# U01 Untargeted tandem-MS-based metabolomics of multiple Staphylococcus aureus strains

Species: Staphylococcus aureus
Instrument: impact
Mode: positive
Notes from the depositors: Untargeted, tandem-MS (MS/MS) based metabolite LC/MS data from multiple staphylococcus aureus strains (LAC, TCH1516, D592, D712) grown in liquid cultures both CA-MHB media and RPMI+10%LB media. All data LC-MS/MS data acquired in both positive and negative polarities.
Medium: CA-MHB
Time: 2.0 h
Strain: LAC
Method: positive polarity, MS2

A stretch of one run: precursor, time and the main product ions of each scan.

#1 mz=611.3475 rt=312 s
101.071 <542>; 120.081 <1836>; 136.075 <1271>; 148.063 <567>; 155.078 <558>; 169.132 <1228>; 183.148 <1715>; 195.111 <654>; 197.127 <2725>; 199.108 <626>; 199.145 <624>; 201.123 <870>; 211.144 <1831>; 212.102 <983>; 217.133 <1613>; 223.154 <1368>; 226.118 <552>; 227.103 <673>; 229.152 <1437>; 230.111 <712>; 244.130 <726>; 245.113 <10000>; 246.118 <1213>; 251.151 <747>; 252.150 <548>; 294.185 <773>; 296.197 <1940>; 330.169 <574>; 342.183 <1909>; 355.164 <755>; 358.214 <1165>; 395.266 <826>; 455.267 <1793>; 492.317 <642>; 583.328 <1583>; 584.324 <770>

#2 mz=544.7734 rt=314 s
110.071 <2468>; 116.070 <6353>; 120.080 <1776>; 133.059 <1003>; 136.073 <2040>; 141.097 <1022>; 155.080 <3250>; 173.126 <1044>; 183.148 <2942>; 197.132 <1116>; 211.109 <10000>; 211.144 <2717>; 212.108 <1157>; 217.133 <2125>; 223.155 <1594>; 226.117 <1584>; 229.155 <2961>; 233.128 <2539>; 244.093 <2122>; 251.151 <1261>; 261.125 <2668>; 279.137 <1160>; 325.147 <3408>; 326.148 <1201>; 326.208 <1078>; 342.178 <2383>; 343.159 <1223>; 344.164 <1053>; 348.203 <2561>; 392.231 <2131>; 399.204 <1025>; 436.183 <2333>; 453.210 <5264>; 454.194 <3948>; 461.291 <2546>; 538.223 <1107>

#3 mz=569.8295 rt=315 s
86.094 <1101>; 104.052 <914>; 120.080 <1982>; 126.054 <1548>; 167.119 <1228>; 169.132 <1124>; 171.150 <1814>; 183.149 <1388>; 185.165 <5801>; 195.111 <2637>; 197.128 <1168>; 199.108 <3933>; 213.159 <3118>; 217.132 <4712>; 226.115 <1401>; 227.101 <5664>; 229.153 <3323>; 242.150 <1680>; 243.129 <1967>; 244.129 <1941>; 245.116 <10000>; 246.129 <2047>; 292.166 <1136>; 294.174 <932>; 310.212 <1626>; 342.179 <5024>; 343.180 <1351>; 358.201 <3130>; 427.271 <2886>; 428.282 <1240>; 455.265 <5386>; 456.268 <1791>; 472.291 <3481>; 473.290 <1649>; 486.273 <2151>; 555.331 <2235>

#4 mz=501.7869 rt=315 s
86.096 <426>; 120.080 <1338>; 127.085 <1622>; 136.076 <4368>; 137.079 <438>; 155.081 <2164>; 183.149 <1611>; 185.164 <4468>; 186.169 <528>; 211.140 <727>; 213.158 <2632>; 217.132 <4446>; 218.137 <855>; 229.154 <10000>; 230.157 <926>; 233.129 <1562>; 245.128 <3132>; 246.129 <431>; 251.148 <499>; 252.130 <575>; 261.123 <1384>; 268.167 <706>; 286.174 <2646>; 287.182 <531>; 302.147 <507>; 337.224 <507>; 358.212 <556>; 383.228 <2456>; 388.188 <466>; 399.203 <1256>; 408.194 <611>; 473.277 <577>

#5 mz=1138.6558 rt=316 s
233.124 <1154>; 244.128 <552>; 245.111 <505>; 261.122 <1039>; 310.214 <543>; 342.181 <640>; 360.192 <549>; 376.185 <1019>; 389.186 <737>; 455.267 <1288>; 472.301 <556>; 486.257 <701>; 502.266 <1227>; 503.271 <589>; 583.321 <3599>; 584.324 <1472>; 682.390 <594>; 698.403 <723>; 730.407 <1412>; 766.493 <618>; 769.356 <660>; 770.353 <560>; 781.457 <2220>; 782.459 <1487>; 797.450 <521>; 810.417 <514>; 827.429 <4211>; 828.428 <2133>; 894.547 <1724>; 895.554 <1099>; 910.540 <1677>; 911.541 <633>; 940.520 <4678>; 941.515 <2908>; 942.522 <1449>; 1138.659 <10000>

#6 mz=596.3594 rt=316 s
120.080 <988>; 121.084 <510>; 130.049 <853>; 136.075 <435>; 147.076 <2720>; 169.133 <1284>; 171.148 <1031>; 183.145 <1053>; 184.150 <491>; 197.128 <459>; 211.144 <615>; 217.132 <1171>; 226.116 <662>; 227.103 <1257>; 229.153 <1090>; 244.129 <10000>; 245.129 <2209>; 246.130 <681>; 294.183 <551>; 337.222 <634>; 342.180 <2310>; 343.186 <816>; 344.198 <1157>; 413.257 <1719>; 441.251 <2410>; 442.251 <847>; 526.341 <591>; 527.344 <430>; 554.332 <2457>; 555.333 <1081>; 583.317 <518>

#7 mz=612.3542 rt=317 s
120.080 <2083>; 169.133 <813>; 171.148 <7744>; 172.150 <795>; 195.112 <1334>; 197.127 <1431>; 199.107 <4683>; 199.143 <10000>; 200.146 <1307>; 209.092 <811>; 217.133 <2766>; 227.102 <5723>; 228.104 <710>; 229.118 <3098>; 245.125 <3672>; 247.128 <1130>; 298.211 <913>; 326.170 <988>; 342.181 <4573>; 343.185 <1007>; 344.180 <7974>; 345.185 <1356>; 358.210 <1680>; 359.212 <742>; 427.270 <2208>; 428.273 <751>; 441.249 <716>; 454.230 <829>; 455.265 <4880>; 456.268 <1244>; 472.291 <2289>; 486.271 <1422>; 554.333 <855>; 555.329 <1825>; 583.323 <7515>; 584.326 <2542>

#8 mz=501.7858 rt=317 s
86.096 <624>; 110.067 <598>; 120.076 <1199>; 127.085 <1615>; 136.075 <3530>; 155.082 <3044>; 156.080 <425>; 183.147 <1366>; 185.164 <3596>; 186.164 <478>; 211.143 <613>; 213.158 <2360>; 214.162 <461>; 217.132 <4185>; 218.137 <961>; 223.153 <453>; 229.153 <10000>; 230.158 <1432>; 233.125 <1035>; 245.127 <3447>; 251.148 <624>; 252.140 <432>; 261.123 <1538>; 286.173 <2991>; 302.150 <734>; 337.221 <467>; 358.221 <406>; 371.202 <448>; 383.229 <2866>; 384.227 <632>; 399.200 <1971>; 408.190 <715>; 415.200 <424>; 473.275 <583>; 484.288 <441>

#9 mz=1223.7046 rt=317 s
199.141 <392>; 342.179 <1046>; 344.180 <923>; 395.265 <431>; 454.226 <360>; 455.265 <1464>; 456.264 <354>; 472.240 <1262>; 472.290 <533>; 554.330 <352>; 555.327 <364>; 583.323 <4583>; 584.327 <1592>; 639.383 <631>; 682.392 <964>; 683.395 <376>; 752.469 <1681>; 753.474 <763>; 781.454 <451>; 880.530 <5645>; 881.533 <3208>; 882.538 <756>; 926.498 <8779>; 927.502 <4441>; 928.501 <1271>; 929.516 <355>; 1025.569 <979>; 1026.572 <598>; 1223.703 <10000>

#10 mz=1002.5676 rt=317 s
136.075 <460>; 213.160 <561>; 217.135 <889>; 229.155 <2068>; 233.129 <512>; 244.129 <883>; 245.129 <791>; 286.179 <852>; 376.220 <657>; 380.196 <467>; 383.229 <10000>; 384.233 <1825>; 388.185 <405>; 399.203 <742>; 408.192 <473>; 473.278 <634>; 530.299 <623>; 592.353 <581>; 620.343 <872>; 627.353 <5239>; 628.357 <1957>; 629.358 <458>; 774.416 <568>; 790.417 <2040>; 791.417 <762>; 1002.571 <5508>

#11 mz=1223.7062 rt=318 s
197.129 <356>; 199.144 <342>; 342.181 <935>; 344.180 <651>; 376.191 <356>; 454.226 <416>; 455.267 <1293>; 472.238 <1068>; 472.295 <386>; 473.242 <421>; 554.331 <347>; 583.325 <3389>; 584.328 <1287>; 588.305 <380>; 639.386 <696>; 682.396 <823>; 752.471 <1755>; 753.478 <812>; 781.461 <517>; 827.432 <464>; 880.529 <5479>; 881.535 <2871>; 882.537 <729>; 926.500 <8013>; 927.503 <4470>; 928.509 <1180>; 1025.567 <1034>; 1026.571 <684>; 1223.707 <10000>

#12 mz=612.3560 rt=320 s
120.081 <2057>; 169.132 <1321>; 171.149 <7188>; 172.151 <854>; 183.110 <842>; 183.149 <2751>; 197.129 <1569>; 199.107 <4661>; 199.143 <10000>; 211.143 <1342>; 217.135 <2542>; 227.103 <6558>; 229.118 <3884>; 229.153 <1478>; 245.128 <3542>; 247.131 <944>; 263.143 <1019>; 314.180 <768>; 326.168 <773>; 342.180 <4226>; 343.187 <1117>; 344.181 <6509>; 345.186 <1154>; 358.216 <1212>; 359.209 <1133>; 427.271 <1726>; 428.267 <984>; 454.222 <761>; 455.266 <3914>; 456.266 <1243>; 472.292 <2424>; 473.305 <829>; 486.270 <1403>; 555.331 <1136>; 583.323 <7549>; 584.327 <2103>

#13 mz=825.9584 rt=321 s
169.133 <769>; 197.128 <1437>; 199.107 <1766>; 227.102 <3823>; 229.118 <1085>; 230.114 <3247>; 245.125 <759>; 247.128 <710>; 296.196 <2371>; 326.169 <577>; 331.162 <1549>; 342.180 <912>; 344.181 <10000>; 345.184 <1677>; 395.264 <1311>; 397.243 <1163>; 430.229 <660>; 454.228 <527>; 455.266 <1475>; 472.292 <612>; 486.270 <581>; 496.310 <921>; 527.282 <547>; 555.330 <646>; 583.325 <4189>; 584.325 <1598>; 608.340 <926>; 609.335 <543>; 624.368 <545>; 626.350 <1582>; 627.353 <526>; 682.390 <562>; 707.407 <2325>; 708.407 <1009>; 725.417 <3809>; 726.423 <1766>

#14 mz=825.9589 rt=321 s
169.133 <710>; 197.127 <1362>; 199.107 <2108>; 217.133 <495>; 227.102 <3906>; 228.105 <509>; 229.117 <1516>; 230.113 <3071>; 245.126 <565>; 247.129 <882>; 296.196 <2703>; 298.175 <699>; 331.161 <1742>; 342.181 <976>; 344.181 <10000>; 345.184 <1797>; 395.264 <1459>; 397.245 <902>; 427.267 <555>; 430.228 <758>; 454.230 <669>; 455.263 <1671>; 472.290 <703>; 486.268 <535>; 496.313 <944>; 527.283 <677>; 555.330 <578>; 583.323 <4973>; 584.326 <1644>; 608.340 <906>; 624.370 <527>; 626.352 <1750>; 707.409 <2037>; 708.406 <1331>; 725.418 <4189>; 726.422 <1610>

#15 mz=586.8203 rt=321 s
116.067 <1930>; 120.079 <6768>; 136.075 <2186>; 166.084 <2881>; 171.148 <2935>; 183.148 <2988>; 195.113 <2341>; 197.127 <1992>; 199.107 <7583>; 199.145 <2360>; 201.119 <1744>; 211.144 <5806>; 212.105 <1802>; 217.133 <5200>; 219.149 <2178>; 227.101 <6313>; 229.154 <3276>; 230.111 <1766>; 231.121 <3098>; 244.126 <3538>; 245.125 <7144>; 263.140 <1562>; 277.118 <3381>; 314.183 <2032>; 342.181 <5059>; 358.216 <2205>; 359.212 <1740>; 392.179 <3696>; 427.267 <3762>; 428.276 <1598>; 455.265 <6616>; 472.290 <3447>; 486.272 <1642>; 555.333 <1761>; 583.321 <10000>; 584.325 <3284>

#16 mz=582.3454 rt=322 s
130.047 <417>; 147.075 <2539>; 155.081 <1414>; 183.149 <2246>; 184.151 <500>; 211.143 <2422>; 217.133 <1039>; 227.101 <1059>; 229.153 <585>; 231.120 <403>; 244.129 <10000>; 245.131 <1466>; 246.136 <466>; 274.154 <667>; 284.139 <576>; 302.149 <591>; 310.212 <1956>; 311.212 <433>; 356.199 <454>; 360.188 <411>; 399.201 <482>; 423.295 <524>; 484.288 <413>; 512.291 <508>

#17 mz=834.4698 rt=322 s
169.133 <872>; 197.128 <1274>; 199.107 <1487>; 227.102 <3262>; 229.119 <1267>; 229.155 <488>; 230.113 <4067>; 244.128 <479>; 247.128 <864>; 296.195 <2220>; 298.177 <708>; 326.170 <530>; 331.159 <2571>; 332.162 <485>; 342.183 <590>; 344.180 <10000>; 345.184 <1719>; 367.271 <544>; 395.263 <1289>; 397.242 <739>; 430.229 <523>; 454.226 <513>; 455.265 <1312>; 472.239 <523>; 472.287 <634>; 496.311 <901>; 509.269 <443>; 527.279 <587>; 583.322 <4292>; 584.325 <1383>; 608.341 <878>; 626.349 <1310>; 707.410 <2300>; 708.407 <1223>; 725.420 <4673>; 726.418 <1530>

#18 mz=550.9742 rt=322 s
119.080 <2949>; 120.080 <3960>; 136.072 <1854>; 155.082 <3225>; 169.131 <2627>; 183.148 <2345>; 185.165 <3489>; 195.111 <1825>; 197.127 <8335>; 199.107 <3953>; 213.084 <1510>; 213.160 <3909>; 217.134 <6357>; 223.153 <1483>; 227.102 <6001>; 229.119 <2908>; 229.154 <10000>; 230.114 <8203>; 245.127 <6157>; 246.130 <1854>; 263.139 <1727>; 286.171 <1862>; 296.199 <4329>; 298.173 <2830>; 310.211 <1483>; 331.160 <3042>; 342.181 <5571>; 344.179 <3062>; 358.211 <2588>; 369.250 <1469>; 383.228 <2008>; 397.238 <1682>; 427.274 <2225>; 455.265 <3989>; 472.291 <3125>; 527.280 <2151>

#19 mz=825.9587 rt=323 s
169.133 <759>; 197.128 <1846>; 199.107 <1901>; 227.102 <4189>; 229.118 <1456>; 230.113 <3030>; 245.124 <593>; 247.128 <829>; 296.196 <2786>; 297.199 <558>; 298.176 <809>; 331.161 <1915>; 342.181 <1273>; 344.181 <10000>; 345.184 <1841>; 395.265 <1256>; 397.243 <1026>; 427.268 <693>; 430.230 <902>; 454.229 <827>; 455.265 <1608>; 472.238 <575>; 472.293 <835>; 486.270 <726>; 496.313 <963>; 527.279 <739>; 555.329 <764>; 583.323 <5361>; 584.327 <1755>; 608.342 <886>; 626.350 <1660>; 627.352 <648>; 707.408 <2076>; 708.407 <1064>; 725.416 <3728>; 726.421 <1477>

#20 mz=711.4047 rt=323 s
169.133 <431>; 197.128 <853>; 199.107 <3459>; 209.092 <438>; 217.133 <443>; 227.102 <6011>; 228.104 <798>; 229.118 <2168>; 245.127 <796>; 247.128 <1226>; 296.194 <1055>; 297.190 <503>; 298.176 <2225>; 299.180 <555>; 326.170 <872>; 342.180 <1581>; 344.181 <10000>; 345.184 <1770>; 346.185 <502>; 369.249 <746>; 395.263 <500>; 397.243 <3174>; 398.245 <850>; 427.270 <631>; 454.228 <593>; 455.264 <1831>; 456.268 <679>; 468.318 <604>; 472.289 <876>; 478.302 <566>; 496.313 <3579>; 497.313 <1008>; 555.329 <748>; 583.323 <3909>; 584.326 <1458>; 593.361 <562>

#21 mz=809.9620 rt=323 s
200.139 <612>; 229.153 <620>; 263.139 <3435>; 264.142 <692>; 308.195 <483>; 360.191 <10000>; 361.194 <2544>; 362.201 <440>; 638.350 <775>

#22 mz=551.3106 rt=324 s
120.077 <7216>; 136.076 <4228>; 155.081 <3842>; 169.132 <5410>; 183.147 <3649>; 185.164 <3148>; 197.128 <7574>; 199.108 <7231>; 200.142 <4542>; 217.134 <8556>; 227.101 <5415>; 229.153 <9819>; 230.111 <7703>; 230.161 <2877>; 244.131 <5329>; 245.129 <8856>; 251.137 <3263>; 263.142 <2812>; 296.195 <5596>; 298.178 <2984>; 305.091 <3713>; 323.099 <4878>; 331.160 <7355>; 342.181 <5696>; 344.182 <3306>; 358.211 <3406>; 360.189 <3599>; 397.248 <3963>; 420.155 <7073>; 438.164 <10000>; 455.264 <4542>; 472.288 <3234>; 486.267 <3284>; 505.243 <4442>; 533.235 <8651>; 534.235 <3020>

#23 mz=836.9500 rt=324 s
169.133 <1299>; 195.077 <763>; 197.128 <2532>; 199.107 <1915>; 213.087 <801>; 227.103 <4817>; 229.119 <1426>; 229.155 <2061>; 230.113 <6372>; 231.116 <812>; 244.128 <4299>; 245.128 <1161>; 296.195 <2637>; 298.174 <1172>; 331.161 <3032>; 332.163 <776>; 342.180 <903>; 344.181 <10000>; 345.182 <1957>; 395.264 <1980>; 397.242 <933>; 454.229 <751>; 455.268 <890>; 472.243 <814>; 496.313 <1072>; 527.282 <738>; 583.325 <4993>; 584.325 <1252>; 608.341 <1171>; 626.347 <1526>; 627.350 <874>; 707.404 <1670>; 708.399 <1092>; 725.421 <4136>; 726.420 <1967>; 821.420 <1549>

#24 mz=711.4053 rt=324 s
169.132 <489>; 183.113 <490>; 197.128 <1171>; 199.107 <4194>; 200.109 <690>; 217.134 <627>; 227.102 <5513>; 228.106 <701>; 229.118 <2467>; 245.127 <811>; 247.129 <1116>; 296.197 <1093>; 297.188 <549>; 298.175 <2766>; 326.171 <746>; 342.181 <1650>; 344.181 <10000>; 345.183 <1776>; 345.713 <547>; 369.250 <952>; 395.261 <495>; 397.244 <3247>; 398.247 <820>; 427.271 <658>; 454.229 <563>; 455.264 <1796>; 456.267 <614>; 468.318 <654>; 472.290 <827>; 478.302 <618>; 496.312 <3411>; 497.316 <889>; 555.327 <573>; 583.321 <3613>; 584.326 <1390>; 593.364 <673>

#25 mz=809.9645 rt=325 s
200.138 <747>; 263.139 <3555>; 264.142 <472>; 360.191 <10000>; 361.194 <2639>; 638.349 <660>

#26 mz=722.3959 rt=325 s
169.132 <1348>; 171.112 <1738>; 183.147 <862>; 197.127 <2106>; 199.106 <6006>; 211.146 <735>; 217.134 <770>; 227.103 <6030>; 229.118 <2664>; 229.153 <1721>; 230.117 <718>; 244.130 <722>; 245.126 <1429>; 247.129 <969>; 280.161 <813>; 296.197 <2451>; 297.191 <794>; 298.176 <5854>; 299.178 <801>; 326.168 <791>; 342.180 <1620>; 344.182 <10000>; 345.184 <2632>; 369.248 <1239>; 395.265 <758>; 397.244 <4758>; 398.247 <1371>; 455.267 <1454>; 468.313 <865>; 472.294 <718>; 478.300 <850>; 496.313 <3083>; 497.318 <1099>; 583.324 <3340>; 584.323 <1404>; 722.399 <1194>

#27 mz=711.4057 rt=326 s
169.133 <614>; 197.127 <985>; 199.107 <3765>; 209.091 <549>; 217.134 <737>; 227.102 <5479>; 228.106 <639>; 229.118 <2365>; 229.154 <1165>; 230.115 <530>; 245.129 <757>; 247.129 <858>; 296.196 <1099>; 297.186 <699>; 298.176 <2864>; 326.172 <847>; 342.179 <1553>; 344.181 <10000>; 345.185 <2006>; 345.713 <646>; 369.252 <695>; 395.263 <924>; 397.242 <3396>; 398.248 <746>; 427.273 <947>; 454.230 <852>; 455.265 <2130>; 456.268 <626>; 472.296 <622>; 478.303 <880>; 496.310 <3054>; 497.313 <934>; 555.328 <595>; 583.322 <3591>; 584.325 <1519>; 593.362 <584>

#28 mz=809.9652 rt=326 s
195.113 <432>; 200.140 <698>; 229.154 <479>; 263.139 <3958>; 264.141 <691>; 360.191 <10000>; 361.195 <2448>; 638.349 <679>

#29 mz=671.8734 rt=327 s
120.079 <754>; 169.133 <5859>; 170.133 <612>; 171.151 <623>; 183.112 <696>; 195.112 <542>; 197.127 <10000>; 198.128 <1134>; 199.107 <2639>; 209.091 <928>; 211.142 <720>; 227.102 <4033>; 228.103 <1204>; 229.117 <2245>; 229.151 <1731>; 245.111 <802>; 245.130 <1044>; 247.126 <1069>; 294.183 <565>; 295.194 <737>; 296.197 <7686>; 297.199 <1136>; 342.182 <2196>; 343.188 <651>; 344.182 <6724>; 345.185 <2756>; 358.211 <873>; 367.271 <1204>; 395.266 <2949>; 427.270 <610>; 455.265 <1593>; 472.294 <854>; 492.313 <974>; 555.325 <764>; 583.327 <2422>; 584.321 <1841>

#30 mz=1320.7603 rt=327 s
169.130 <264>; 197.124 <281>; 296.195 <954>; 344.178 <364>; 358.216 <257>; 367.269 <376>; 395.260 <540>; 427.274 <312>; 455.268 <424>; 464.325 <224>; 472.234 <299>; 492.320 <831>; 583.325 <1613>; 584.330 <262>; 682.402 <323>; 736.436 <310>; 849.520 <681>; 850.524 <305>; 926.500 <5479>; 927.504 <2485>; 928.507 <644>; 977.583 <1940>; 978.587 <1014>; 979.600 <293>; 1025.577 <268>; 1026.571 <282>; 1320.761 <10000>

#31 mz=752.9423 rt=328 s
169.133 <666>; 183.148 <969>; 197.134 <468>; 211.143 <1429>; 217.133 <753>; 226.121 <678>; 229.154 <2590>; 230.114 <496>; 244.127 <467>; 245.116 <589>; 263.139 <6216>; 264.144 <970>; 296.200 <511>; 360.190 <10000>; 361.194 <3210>; 365.225 <493>; 383.229 <775>; 409.246 <567>; 504.324 <455>; 523.279 <450>; 610.334 <486>; 622.026 <858>; 638.349 <464>; 733.407 <419>; 751.428 <441>

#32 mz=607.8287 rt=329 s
116.068 <1174>; 136.074 <3027>; 155.081 <4897>; 167.080 <1215>; 169.132 <1947>; 183.149 <6533>; 184.108 <1292>; 188.071 <1652>; 211.139 <1787>; 212.103 <1741>; 213.086 <5928>; 217.131 <4524>; 224.132 <1268>; 227.098 <1398>; 229.152 <3198>; 230.107 <1062>; 235.142 <3569>; 245.124 <2172>; 247.132 <1144>; 252.136 <2920>; 261.119 <2313>; 263.142 <2507>; 268.169 <1464>; 337.222 <8945>; 338.227 <1333>; 344.183 <10000>; 345.182 <2349>; 365.217 <3640>; 399.212 <1504>; 400.198 <1174>; 456.262 <1056>; 528.283 <1186>; 577.295 <1157>; 581.345 <1982>; 583.315 <1327>; 584.325 <1304>

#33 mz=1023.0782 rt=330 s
263.139 <1613>; 360.192 <10000>; 361.194 <1982>; 453.245 <646>; 459.259 <411>; 638.351 <445>; 653.363 <1082>; 654.364 <496>

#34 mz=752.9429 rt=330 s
120.080 <1268>; 155.081 <1026>; 183.150 <545>; 195.112 <844>; 197.128 <663>; 200.141 <617>; 211.144 <983>; 215.139 <826>; 217.132 <638>; 226.115 <782>; 227.104 <716>; 229.153 <4993>; 230.115 <584>; 230.162 <681>; 233.126 <698>; 244.130 <565>; 245.118 <749>; 263.139 <4426>; 264.138 <1249>; 286.176 <516>; 308.193 <518>; 342.179 <737>; 344.179 <703>; 360.191 <10000>; 361.196 <2805>; 383.227 <1979>; 384.232 <510>; 409.241 <504>; 486.272 <473>; 530.305 <502>; 537.301 <590>; 583.322 <685>; 622.025 <468>; 638.352 <1416>; 733.424 <602>; 751.437 <1131>

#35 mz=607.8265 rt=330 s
110.069 <1061>; 136.074 <4111>; 141.098 <1080>; 155.079 <4058>; 155.110 <1021>; 156.085 <1054>; 169.128 <1127>; 183.149 <6230>; 184.152 <1127>; 185.092 <4058>; 195.109 <2114>; 197.126 <2273>; 211.144 <2747>; 213.084 <6157>; 215.140 <1179>; 217.130 <2805>; 229.151 <2886>; 230.116 <1014>; 235.142 <3267>; 240.169 <2081>; 245.125 <4268>; 246.134 <1212>; 247.126 <1259>; 247.154 <1292>; 252.138 <2411>; 263.134 <3440>; 268.169 <1041>; 284.130 <1153>; 337.221 <4236>; 344.181 <10000>; 345.182 <3569>; 365.217 <4248>; 366.220 <1219>; 400.205 <1179>; 455.254 <1080>; 484.276 <1292>

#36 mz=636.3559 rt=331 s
120.080 <5776>; 136.072 <1176>; 166.086 <4702>; 171.147 <2820>; 183.145 <1267>; 199.107 <3196>; 199.142 <3267>; 217.131 <2355>; 226.116 <1931>; 227.104 <8789>; 229.153 <2886>; 233.128 <1798>; 245.127 <3022>; 265.160 <1449>; 326.172 <2404>; 338.136 <943>; 342.183 <3647>; 343.184 <985>; 358.211 <1694>; 373.184 <1146>; 425.219 <1155>; 427.267 <1803>; 428.280 <1179>; 455.263 <5347>; 456.268 <1227>; 472.294 <1946>; 473.293 <1537>; 486.273 <1125>; 487.281 <1025>; 491.255 <1298>; 492.250 <979>; 555.330 <2771>; 556.326 <1064>; 583.322 <10000>; 584.325 <2522>; 585.335 <994>

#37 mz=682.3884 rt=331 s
169.132 <1702>; 173.127 <1552>; 183.148 <551>; 195.114 <1031>; 197.128 <2146>; 198.129 <566>; 201.121 <607>; 215.137 <696>; 217.136 <812>; 226.120 <978>; 229.154 <1316>; 230.114 <1653>; 245.116 <684>; 263.138 <6572>; 264.140 <926>; 296.196 <1875>; 297.197 <707>; 298.174 <604>; 312.173 <638>; 340.159 <3154>; 341.163 <606>; 344.181 <1384>; 360.191 <10000>; 361.195 <2764>; 365.215 <542>; 395.266 <745>; 397.243 <684>; 425.251 <941>; 453.243 <2700>; 454.247 <606>; 537.293 <609>; 610.347 <620>; 635.340 <571>; 638.347 <890>; 653.362 <1437>; 654.366 <679>

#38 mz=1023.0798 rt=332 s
197.127 <426>; 263.138 <1750>; 340.161 <452>; 360.191 <10000>; 361.195 <2081>; 453.246 <670>; 459.259 <463>; 653.361 <1208>

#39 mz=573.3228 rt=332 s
110.070 <1517>; 111.075 <811>; 120.079 <1371>; 169.132 <743>; 171.076 <2094>; 183.112 <1140>; 183.148 <2578>; 199.116 <775>; 211.141 <1688>; 215.136 <1204>; 217.131 <1772>; 219.083 <4438>; 225.158 <874>; 227.101 <1240>; 229.119 <1482>; 229.153 <10000>; 245.121 <866>; 247.074 <874>; 247.128 <974>; 251.148 <997>; 263.142 <989>; 279.145 <1399>; 306.152 <767>; 320.207 <822>; 342.183 <3149>; 344.180 <1415>; 348.197 <1510>; 349.205 <818>; 360.177 <902>; 392.224 <1399>; 433.294 <1188>; 455.265 <1227>; 461.282 <2455>; 489.271 <966>; 538.301 <779>; 566.275 <782>

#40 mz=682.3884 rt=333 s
110.074 <792>; 169.134 <1066>; 173.129 <914>; 183.145 <756>; 197.128 <3369>; 211.147 <909>; 215.138 <878>; 223.151 <801>; 226.118 <2922>; 227.104 <1052>; 229.153 <2278>; 230.112 <1194>; 244.130 <1025>; 245.123 <1102>; 263.139 <7373>; 264.140 <820>; 296.194 <1163>; 308.195 <864>; 337.222 <756>; 340.161 <3347>; 344.184 <853>; 357.183 <930>; 360.191 <10000>; 361.194 <1874>; 395.260 <959>; 409.248 <792>; 425.252 <878>; 453.245 <2971>; 454.249 <885>; 455.268 <801>; 550.301 <1329>; 583.326 <880>; 620.339 <885>; 622.030 <1009>; 638.351 <1600>; 653.360 <1208>
